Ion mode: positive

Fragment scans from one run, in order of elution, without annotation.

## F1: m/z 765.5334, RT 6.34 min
strong (>30%): 765.5348
weak (<5%): 761.5795

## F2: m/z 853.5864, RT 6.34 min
strong (>30%): 807.9979 853.5891
medium (5-30%): 307.2545
weak (<5%): 95.0100 228.9230 253.9418 335.9398 371.3435 535.1802 543.9615 544.0455 563.9443 625.8674 695.9921 722.5053 766.5787 809.0140 849.6331

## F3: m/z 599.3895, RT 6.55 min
strong (>30%): 599.3883
medium (5-30%): 89.0605 133.0852 166.0896 210.1160 254.1404
weak (<5%): 124.0284 127.1490 134.0888 177.1138 188.1026 232.1336 276.1549 289.1688 294.2335 315.2427 561.0076 574.3718

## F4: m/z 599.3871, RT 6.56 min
strong (>30%): 599.3898
medium (5-30%): 133.0837 210.1130
weak (<5%): 83.0886 89.0609 116.9894 155.1033 182.1094 188.1071 276.1627 299.3003 303.1245 333.2054 337.1962 379.2245 542.8509 596.3787 596.9026

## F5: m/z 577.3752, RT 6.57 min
strong (>30%): 577.3742
weak (<5%): 89.0610 111.1098 133.0855 144.0772 159.0967 166.0922 175.0991 188.1046 192.9969 199.1271 210.1154 221.1362 254.1554 377.2143 566.3835 574.3738 574.8768

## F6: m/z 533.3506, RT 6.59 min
strong (>30%): 533.3481
medium (5-30%): 80.0525 89.0591 102.0656 117.0904 133.0837 155.0994 177.1096
weak (<5%): 124.0778 144.0773 164.1065 166.0890 175.0878 210.1104 265.1592 471.3304 511.3303 519.1489

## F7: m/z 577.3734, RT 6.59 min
strong (>30%): 577.3751
medium (5-30%): 89.0598 133.0850 177.1244 188.0952 254.9837 293.2260 335.1819 511.3181 533.3665 534.3948
weak (<5%): 195.0163 293.0485 379.2713 419.2395 499.7982 534.3511 550.3397

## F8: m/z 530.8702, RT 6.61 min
strong (>30%): 89.0605 133.0858 144.0750 166.0902 175.0946 188.1038 333.1874
medium (5-30%): 90.0602 102.0685 124.0799 165.0901 177.1109 254.1337 288.0125 354.3066 377.2221 406.7470 484.2646

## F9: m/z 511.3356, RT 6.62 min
strong (>30%): 511.3346
medium (5-30%): 89.0590 133.0853 166.0923
weak (<5%): 85.1025 90.0673 97.0926 102.0694 122.0647 131.0712 144.0764 147.1180 177.1112 230.8698 307.1912 348.1682 480.0176 483.0363

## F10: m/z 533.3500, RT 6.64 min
strong (>30%): 533.3509
medium (5-30%): 89.0568 123.1219 144.0751 313.1220 511.8474 530.8461
weak (<5%): 87.0418 133.0836 166.0861 177.1116 188.1061 254.1451 283.1687 313.0245 348.1778 377.2277 531.3561

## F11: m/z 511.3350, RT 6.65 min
strong (>30%): 511.3360
medium (5-30%): 89.0572
weak (<5%): 83.0855 133.0837 155.1766 174.0712 180.9949 188.0992 210.1150 215.0685 333.1288 347.1774 407.2781 489.3148 489.8251 490.3274 508.3314 509.3336

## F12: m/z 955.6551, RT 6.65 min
strong (>30%): 955.6533
weak (<5%): 87.0443 177.1259 215.0885 235.1340 239.0627 489.3438 496.3472 621.2364 859.4819 864.4289 951.6563 951.7010 952.6821 953.1332 953.5316 953.7221 953.7597

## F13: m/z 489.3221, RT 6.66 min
strong (>30%): 489.3212
weak (<5%): 83.0845 89.0614 133.0827 144.0762 146.0946 161.1192 166.0915 175.0916 177.1130 188.1033 210.1145 485.3391 486.3063 486.3613 487.3206

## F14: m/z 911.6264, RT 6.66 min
strong (>30%): 911.6262
weak (<5%): 87.0415 89.0581 133.0917 155.0726 182.0852 223.1565 232.7346 273.1419 299.3108 505.2249 667.0616 811.1324 907.5966 907.6843 908.6707 909.6909 909.9070

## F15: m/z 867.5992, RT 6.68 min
strong (>30%): 867.6009
weak (<5%): 177.1109 243.0976 248.9424 280.9068 410.0701 548.3683 552.3153 593.8721 669.6572 838.1077 863.6498 864.6757 864.9752 865.4650

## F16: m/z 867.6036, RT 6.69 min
strong (>30%): 867.6018
weak (<5%): 89.0594 133.0841 863.6406 864.6484

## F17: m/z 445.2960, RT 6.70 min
strong (>30%): 445.2949
medium (5-30%): 89.0485 89.0595 123.1180 124.0729 149.1008 155.0971 320.2977 365.1282
weak (<5%): 118.9983 177.1125 208.0532 211.2453 399.2234 425.3463 426.3861 428.3531 429.2937

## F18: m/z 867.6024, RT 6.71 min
strong (>30%): 867.6022
weak (<5%): 89.0605 177.1105 846.6228 847.6274 863.6495 864.6442

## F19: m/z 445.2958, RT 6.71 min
strong (>30%): 445.2966
medium (5-30%): 269.1988 442.2769
weak (<5%): 133.0853 144.0784 208.9954 253.1150 295.1512 356.1865 443.3069

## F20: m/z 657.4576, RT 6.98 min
strong (>30%): 657.4554
medium (5-30%): 99.0495 119.0970 139.1123 147.1145 155.0668 171.0027 177.0990 180.8792 221.1395 227.9364 258.8726 307.1921 339.2664 345.0963 357.2745 357.3352 359.2920

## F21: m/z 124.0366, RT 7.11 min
strong (>30%): 124.0871
medium (5-30%): 123.0806 123.9662 124.0369

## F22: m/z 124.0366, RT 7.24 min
strong (>30%): 124.0394
medium (5-30%): 83.0632 97.0112 98.0086 109.0240 116.9695

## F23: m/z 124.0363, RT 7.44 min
strong (>30%): 98.0065 124.0367

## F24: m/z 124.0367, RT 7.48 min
strong (>30%): 124.0378
medium (5-30%): 95.0823

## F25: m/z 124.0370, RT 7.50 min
strong (>30%): 83.0624 124.0375

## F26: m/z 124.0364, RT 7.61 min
strong (>30%): 88.0043

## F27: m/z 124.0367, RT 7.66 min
strong (>30%): 124.0339
medium (5-30%): 80.0481 88.0056

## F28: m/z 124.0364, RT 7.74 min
strong (>30%): 124.0366
medium (5-30%): 84.0464

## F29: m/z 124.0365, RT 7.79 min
strong (>30%): 124.0867
medium (5-30%): 123.0882 123.1187 123.9713 124.0375

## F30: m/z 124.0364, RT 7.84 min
strong (>30%): 124.0870
medium (5-30%): 123.0531 123.0905 124.0332

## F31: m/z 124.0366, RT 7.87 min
strong (>30%): 124.0382
medium (5-30%): 83.0595

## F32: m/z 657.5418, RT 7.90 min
strong (>30%): 337.2506 355.2649 356.2647
medium (5-30%): 145.0969 149.1315 187.1443 215.1770 245.1484 309.2571 310.2639 319.2450 373.2739 639.5402
weak (<5%): 95.0856 147.1162 213.1620 273.1939 285.2707

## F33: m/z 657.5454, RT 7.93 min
strong (>30%): 309.2594 337.2530 355.2630
medium (5-30%): 133.1001 145.1012 159.1176 245.1461 310.2637 338.2553 356.2645 373.2730
weak (<5%): 123.0388 123.0789 146.1015 150.1472 161.1329 259.1737 357.2713

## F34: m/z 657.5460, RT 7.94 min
strong (>30%): 309.2587 355.2629 356.2658
medium (5-30%): 145.0997 149.1288 199.1516 213.1648 215.1821 227.1445 245.1507 247.1738 285.2716 310.2588 319.2462 337.2554 338.2548 373.2731 639.5222

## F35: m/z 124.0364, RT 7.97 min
strong (>30%): 124.0864
medium (5-30%): 123.0847 123.9577 124.0364

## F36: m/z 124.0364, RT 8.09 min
strong (>30%): 124.0350
medium (5-30%): 89.0000

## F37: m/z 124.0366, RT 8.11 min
strong (>30%): 83.0593 98.0029 101.9526 124.0385

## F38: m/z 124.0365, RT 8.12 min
strong (>30%): 124.0389
medium (5-30%): 84.0458

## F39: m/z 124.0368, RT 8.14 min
strong (>30%): 124.0385
medium (5-30%): 107.0670

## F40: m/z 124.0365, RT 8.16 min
strong (>30%): 124.0373
medium (5-30%): 83.0613 88.0026 107.0584

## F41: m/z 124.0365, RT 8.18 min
strong (>30%): 83.0619 124.0358
medium (5-30%): 107.0609

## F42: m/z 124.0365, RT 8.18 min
strong (>30%): 83.0586 124.0362
medium (5-30%): 105.9961 107.0607

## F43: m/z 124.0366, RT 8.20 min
strong (>30%): 109.0370 124.0347

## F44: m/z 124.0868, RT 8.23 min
strong (>30%): 124.0857
medium (5-30%): 83.0605

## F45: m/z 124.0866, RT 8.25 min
strong (>30%): 124.0861
medium (5-30%): 124.0372
weak (<5%): 123.0771 123.9327

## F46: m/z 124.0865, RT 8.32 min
strong (>30%): 124.0858
medium (5-30%): 83.0594

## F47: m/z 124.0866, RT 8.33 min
strong (>30%): 124.0860
medium (5-30%): 83.0597

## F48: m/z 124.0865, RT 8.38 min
strong (>30%): 124.0869
weak (<5%): 83.0618

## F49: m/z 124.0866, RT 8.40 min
strong (>30%): 124.0859
medium (5-30%): 97.0282

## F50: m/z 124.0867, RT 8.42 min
strong (>30%): 124.0848
weak (<5%): 83.0620 112.9523

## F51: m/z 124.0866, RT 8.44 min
strong (>30%): 124.0864
medium (5-30%): 123.0923 124.0393
weak (<5%): 124.0002 124.0182 124.1194

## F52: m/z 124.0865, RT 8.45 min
strong (>30%): 124.0863
medium (5-30%): 84.0462

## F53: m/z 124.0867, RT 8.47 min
strong (>30%): 124.0865
medium (5-30%): 112.0451

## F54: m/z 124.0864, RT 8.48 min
strong (>30%): 124.0863
weak (<5%): 84.0632

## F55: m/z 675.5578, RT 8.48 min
strong (>30%): 357.2803 358.2820
medium (5-30%): 119.0866 135.1191 275.2039 283.2652 339.2710
weak (<5%): 109.0995 121.1017 123.0415 147.1173 149.1321 201.1596 247.2496 261.1847 321.2588 375.2894 376.2946

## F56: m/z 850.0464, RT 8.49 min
strong (>30%): 807.9965
medium (5-30%): 151.0045 175.9846 185.9557 245.9314 247.9318 256.9788 263.9455 266.9260 360.9396 436.7237 543.9532 655.9775 675.9849 694.0032 807.9398 808.9951 845.5875

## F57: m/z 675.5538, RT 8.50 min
strong (>30%): 357.2795 358.2818
medium (5-30%): 95.0837 283.2621 339.2713 359.2798
weak (<5%): 83.0860 118.0871 137.1020 145.1003 150.1351 161.1351 163.1469 175.1547 195.1412 229.1974 265.2578 540.3395

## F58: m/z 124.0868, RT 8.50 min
strong (>30%): 124.0867
medium (5-30%): 94.0273

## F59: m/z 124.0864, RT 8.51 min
strong (>30%): 124.0877
weak (<5%): 84.0418

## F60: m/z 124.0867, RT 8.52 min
strong (>30%): 124.0866
weak (<5%): 84.0441

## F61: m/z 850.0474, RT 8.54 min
strong (>30%): 807.9958
medium (5-30%): 234.9689 237.9384 245.9312 248.0894 249.9001 339.9406 451.9569 675.9866 808.0818 809.0010 850.0444
weak (<5%): 107.0459 244.9435 247.9229 254.9557 264.9307 543.9650

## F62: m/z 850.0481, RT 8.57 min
strong (>30%): 807.9988
medium (5-30%): 121.1034 137.1001 228.9122 243.9476 244.9213 245.9330 246.9243 266.9305 287.9757 299.9265 339.9322 431.9390 675.9828 807.9182 809.0114 847.3325 850.0477

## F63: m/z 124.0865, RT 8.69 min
strong (>30%): 124.0868
weak (<5%): 96.0414

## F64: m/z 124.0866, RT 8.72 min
strong (>30%): 124.0865
weak (<5%): 83.0625

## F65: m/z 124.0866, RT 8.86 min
strong (>30%): 124.0868
medium (5-30%): 123.0800 123.0957 123.9596 124.0385
weak (<5%): 123.0512

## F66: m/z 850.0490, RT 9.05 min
strong (>30%): 807.9972
medium (5-30%): 229.9215 244.9276 245.9367 246.9216 563.9597 656.0015 675.9789 809.0042
weak (<5%): 212.9307 229.1909 247.9348 248.9125 297.9346 299.9268 463.2558 583.9796 850.0372

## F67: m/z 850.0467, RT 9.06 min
strong (>30%): 808.0046
medium (5-30%): 175.9991 245.9388 246.9228 248.9171 563.9600 675.9719 681.5396 808.9955 809.9948 850.0504
weak (<5%): 138.0052 243.9383 299.9304 325.1559 460.9860 543.9600 847.4133

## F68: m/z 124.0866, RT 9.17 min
strong (>30%): 124.0852
weak (<5%): 105.0713

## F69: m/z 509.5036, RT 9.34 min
strong (>30%): 254.2469 271.2760 282.2799 299.3073 509.5075
medium (5-30%): 226.2157 243.2475 253.2656 255.2501 265.1507 272.2732 281.2962 283.2848 300.3074
weak (<5%): 123.0789 151.1465 225.2310 310.3099

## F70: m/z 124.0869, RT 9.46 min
strong (>30%): 124.0871
weak (<5%): 96.0385

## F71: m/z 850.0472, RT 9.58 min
strong (>30%): 675.9733 808.0022 809.0052
medium (5-30%): 137.1244 167.9381 216.9567 217.9959 245.9396 248.9158 299.9292 317.9381 372.1131 431.9657 523.9576 543.9544 636.0005 655.9753 676.9903

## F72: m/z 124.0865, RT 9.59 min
strong (>30%): 124.0863
medium (5-30%): 124.0319
weak (<5%): 123.0449 123.0898 124.0652

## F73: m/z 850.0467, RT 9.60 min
strong (>30%): 675.9797 807.9985 808.9977
medium (5-30%): 130.9990 181.9621 210.9886 225.9289 227.9325 245.9356 246.9226 264.9235 277.9334 299.9278 429.1035 543.9716 563.9683 564.9945 850.0563

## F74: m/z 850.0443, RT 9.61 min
strong (>30%): 245.9373 808.0010
medium (5-30%): 225.9223 243.9402 246.9250 250.9096 299.9259 307.1351 337.9507 467.9858 563.9686 636.4347 675.9834 808.9936
weak (<5%): 185.9459 248.9146 451.9591 695.9879
